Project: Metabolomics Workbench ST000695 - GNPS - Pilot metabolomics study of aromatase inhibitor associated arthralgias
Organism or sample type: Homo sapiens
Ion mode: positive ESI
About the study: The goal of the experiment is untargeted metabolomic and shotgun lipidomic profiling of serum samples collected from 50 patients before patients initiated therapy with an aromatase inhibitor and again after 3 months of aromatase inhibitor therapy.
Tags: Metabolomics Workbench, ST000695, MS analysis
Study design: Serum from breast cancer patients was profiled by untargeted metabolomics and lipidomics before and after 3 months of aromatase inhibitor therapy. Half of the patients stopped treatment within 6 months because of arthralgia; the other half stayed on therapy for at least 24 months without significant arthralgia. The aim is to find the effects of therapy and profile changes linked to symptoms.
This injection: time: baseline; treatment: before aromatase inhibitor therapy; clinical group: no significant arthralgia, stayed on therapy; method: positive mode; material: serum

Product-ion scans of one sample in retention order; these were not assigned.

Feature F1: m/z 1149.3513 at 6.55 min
-----
758.568  100
782.564  42
759.574  20
184.073  8
746.562  8
747.573  7
780.557  6
784.580  6
1149.344  5
760.577  4
781.544  4
-----

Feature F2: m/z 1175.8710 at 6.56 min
-----
784.581  100
758.567  69
808.581  62
785.584  49
809.584  39
759.567  34
782.565  18
184.072  16
783.568  14
760.572  4
786.584  4
810.591  4
-----

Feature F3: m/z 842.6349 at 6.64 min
-----
784.584  100
842.636  15
184.073  11
-----

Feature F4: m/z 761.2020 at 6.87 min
-----
184.073  100
185.076  8
125.000  6
758.134  4
86.098  3
-----

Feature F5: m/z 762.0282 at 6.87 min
-----
184.073  100
185.076  27
125.000  6
759.141  5
-----

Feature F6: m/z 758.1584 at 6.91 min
-----
184.073  100
-----

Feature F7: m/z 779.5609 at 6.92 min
-----
779.558  100
760.582  14
720.528  8
504.344  7
184.073  6
761.582  4
478.323  4
651.435  3
638.542  3
596.531  2
577.515  2
607.559  2
739.440  1
638.418  1
772.523  1
762.592  1
744.627  1
758.594  1
-----

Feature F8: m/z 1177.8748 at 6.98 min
-----
810.597  100
760.580  95
786.596  80
811.598  36
761.582  29
1177.866  24
184.073  23
784.580  19
787.605  17
783.570  16
808.586  16
758.562  15
834.600  13
782.565  13
734.563  12
759.581  7
762.586  7
748.578  7
-----

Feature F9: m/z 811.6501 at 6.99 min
-----
184.072  100
185.075  37
808.995  21
124.999  8
184.961  5
525.369  4
86.098  3
-----

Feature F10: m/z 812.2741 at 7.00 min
-----
184.073  100
185.076  21
124.999  4
186.077  3
-----

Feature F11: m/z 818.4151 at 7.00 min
-----
760.581  100
184.072  60
810.597  34
677.544  21
811.598  8
808.592  5
675.936  4
506.355  4
808.568  4
787.602  3
-----

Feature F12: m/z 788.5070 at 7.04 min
-----
184.073  100
185.076  44
186.077  17
786.072  8
125.000  3
-----

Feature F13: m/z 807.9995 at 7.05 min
-----
787.604  100
786.600  94
184.073  45
788.605  21
185.076  4
-----

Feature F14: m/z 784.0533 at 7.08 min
-----
184.073  100
762.587  5
185.076  4
761.588  4
763.587  3
-----

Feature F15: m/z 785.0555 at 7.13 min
-----
184.073  100
185.075  7
760.578  5
782.565  5
761.586  4
-----

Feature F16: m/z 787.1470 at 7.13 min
-----
184.073  100
125.000  5
185.076  5
784.071  3
-----

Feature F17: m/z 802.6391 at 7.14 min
-----
802.645  100
744.595  27
184.073  25
784.609  7
358.213  6
786.599  6
775.599  5
185.075  4
787.596  4
774.609  3
776.619  3
793.618  3
796.612  2
361.278  2
219.173  2
760.577  2
742.569  2
775.626  2
-----

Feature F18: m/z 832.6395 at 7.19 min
-----
774.599  100
773.507  70
649.513  69
184.073  24
810.599  12
811.604  11
627.528  5
787.603  4
146.982  3
-----

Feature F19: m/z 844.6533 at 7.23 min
-----
786.599  100
844.647  21
184.073  11
-----

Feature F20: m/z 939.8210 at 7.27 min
-----
603.533  100
939.817  67
745.590  55
885.790  23
921.814  10
744.592  7
184.073  7
621.542  4
-----

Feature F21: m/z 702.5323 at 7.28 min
-----
702.541  100
339.290  33
313.274  15
561.526  15
364.261  14
390.275  4
462.300  3
311.261  2
684.544  2
265.256  1
-----

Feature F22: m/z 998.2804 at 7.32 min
-----
998.282  100
355.072  21
371.100  20
445.119  17
963.255  15
429.085  12
341.020  7
281.054  5
503.108  4
519.137  3
603.532  3
223.061  2
299.061  2
725.161  2
267.000  2
963.292  2
59.062  1
267.008  1
-----

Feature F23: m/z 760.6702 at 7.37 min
-----
184.073  100
185.076  26
742.626  7
758.199  5
124.999  3
-----

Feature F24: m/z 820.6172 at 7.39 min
-----
820.621  100
762.599  32
184.073  19
-----

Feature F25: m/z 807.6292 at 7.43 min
-----
807.626  100
748.556  20
624.567  11
184.074  7
579.534  2
762.595  1
185.076  1
786.599  1
749.604  1
785.651  1
-----

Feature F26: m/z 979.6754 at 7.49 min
-----
785.650  100
979.678  20
184.073  12
-----

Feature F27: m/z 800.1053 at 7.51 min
-----
184.073  100
788.612  63
789.614  41
800.096  20
628.535  7
794.595  7
627.528  5
185.075  5
786.569  5
791.608  4
786.629  4
186.075  4
605.540  4
751.536  3
751.507  3
124.999  3
-----

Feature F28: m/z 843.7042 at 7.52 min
-----
785.648  100
843.700  19
184.072  19
-----

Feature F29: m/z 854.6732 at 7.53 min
-----
796.618  100
854.670  19
184.072  10
-----

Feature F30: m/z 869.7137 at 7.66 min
-----
811.661  100
184.073  14
810.591  3
-----
